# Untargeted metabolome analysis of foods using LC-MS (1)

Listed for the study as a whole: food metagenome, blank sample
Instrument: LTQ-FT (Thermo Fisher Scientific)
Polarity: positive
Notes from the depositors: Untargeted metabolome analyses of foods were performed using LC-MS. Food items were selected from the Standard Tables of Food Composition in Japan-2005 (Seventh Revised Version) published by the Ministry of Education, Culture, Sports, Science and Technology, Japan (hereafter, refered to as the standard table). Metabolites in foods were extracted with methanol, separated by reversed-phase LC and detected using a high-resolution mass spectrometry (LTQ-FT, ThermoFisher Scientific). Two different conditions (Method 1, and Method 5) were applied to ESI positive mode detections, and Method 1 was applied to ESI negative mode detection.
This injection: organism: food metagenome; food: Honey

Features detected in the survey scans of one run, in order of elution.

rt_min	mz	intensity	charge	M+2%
5.01	614.737	7.9e4	-	-
5.01	964.821	7.4e4	-	-
5.01	612.644	7.0e4	-	-
5.01	962.241	7.0e4	-	-
5.01	789.164	6.8e4	-	-
5.01	677.018	6.8e4	-	-
5.01	562.070	6.4e4	-	-
5.01	750.201	6.4e4	-	-
5.01	967.414	6.4e4	-	-
5.01	517.716	6.3e4	-	-
5.01	1120.607	5.7e4	-	-
5.01	560.320	5.6e4	-	-
5.01	519.209	5.5e4	1	-
5.01	561.194	5.5e4	-	-
5.01	747.087	5.4e4	-	-
5.01	516.972	5.3e4	-	-
5.01	959.675	5.1e4	-	-
5.01	1124.107	5.0e4	-	-
5.01	748.640	5.0e4	-	-
5.01	675.747	4.9e4	-	-
5.01	394.589	4.4e4	-	-
5.01	481.133	4.4e4	-	-
5.01	424.943	4.4e4	-	-
5.01	839.161	4.3e4	-	-
5.01	1127.630	4.3e4	-	-
5.01	847.061	4.3e4	-	-
5.01	673.219	4.2e4	-	-
5.01	563.831	4.1e4	-	-
5.01	610.565	4.1e4	-	-
5.01	613.688	3.6e4	-	-
5.01	1122.354	3.5e4	-	-
5.01	846.066	3.5e4	-	-
5.01	841.122	3.4e4	-	-
5.01	671.961	3.4e4	-	-
5.01	502.201	3.2e4	-	-
5.01	518.835	3.2e4	-	-
5.01	1353.989	3.2e4	-	-
5.01	674.480	3.2e4	-	-
5.01	562.509	3.1e4	-	-
5.01	615.789	3.1e4	-	-
5.01	518.462	3.1e4	-	-
5.01	966.115	3.0e4	-	-
5.01	613.787	2.9e4	-	-
5.01	482.099	2.8e4	-	-
5.01	845.073	2.8e4	-	-
5.01	1125.867	2.7e4	-	-
5.01	1348.911	2.6e4	-	-
5.01	483.070	2.6e4	-	-
5.01	1129.400	2.6e4	-	-
5.01	483.719	2.6e4	-	-
5.01	559.449	2.6e4	-	-
5.01	560.756	2.5e4	-	-
5.01	479.849	2.4e4	-	-
5.01	564.716	2.4e4	-	-
5.01	1343.876	2.4e4	-	-
5.01	480.490	2.3e4	-	-
5.01	561.631	2.2e4	-	-
5.01	450.503	2.1e4	-	-
5.01	552.413	2.1e4	-	-
5.01	840.140	2.1e4	-	-
5.01	424.937	1.9e4	-	-
5.01	518.088	1.9e4	-	-
5.01	394.585	1.9e4	-	-
5.01	480.170	1.9e4	-	-
5.01	559.884	1.7e4	-	-
5.01	520.712	1.7e4	-	-
5.01	638.042	1.7e4	-	-
5.01	844.082	1.6e4	-	-
5.01	957.122	1.6e4	-	-
5.01	516.230	1.6e4	-	-
5.01	517.343	1.6e4	-	-
5.01	448.538	1.6e4	-	-
5.01	519.584	1.6e4	2	-
5.01	564.273	1.6e4	-	-
5.01	449.940	1.5e4	-	-
5.01	745.539	1.5e4	-	-
5.01	751.769	1.5e4	-	-
5.01	481.776	1.5e4	-	-
5.01	963.528	1.4e4	-	-
5.01	368.280	1.4e4	-	-
5.01	750.984	1.4e4	-	-
5.01	451.068	1.4e4	-	-
5.01	449.378	1.3e4	-	-
5.01	670.709	1.3e4	-	-
5.04	613.804	2.7e4	-	-
5.04	690.527	2.6e4	-	-
5.04	552.425	1.8e4	-	-
8.51	632.323	5.1e4	1	5
8.57	235.639	4.4e4	2	-
8.57	316.665	4.0e4	2	-
8.63	308.218	7.4e4	1	-
8.63	235.638	2.3e4	2	-
9.20	789.190	1.4e4	-	-
9.26	394.613	1.6e4	-	-
9.29	613.841	3.4e4	-	-
9.29	552.458	2.2e4	-	-
9.29	296.969	1.4e4	-	-
9.37	213.018	7.2e4	-	-
9.37	410.950	2.5e4	-	-
9.37	251.158	2.3e4	-	-
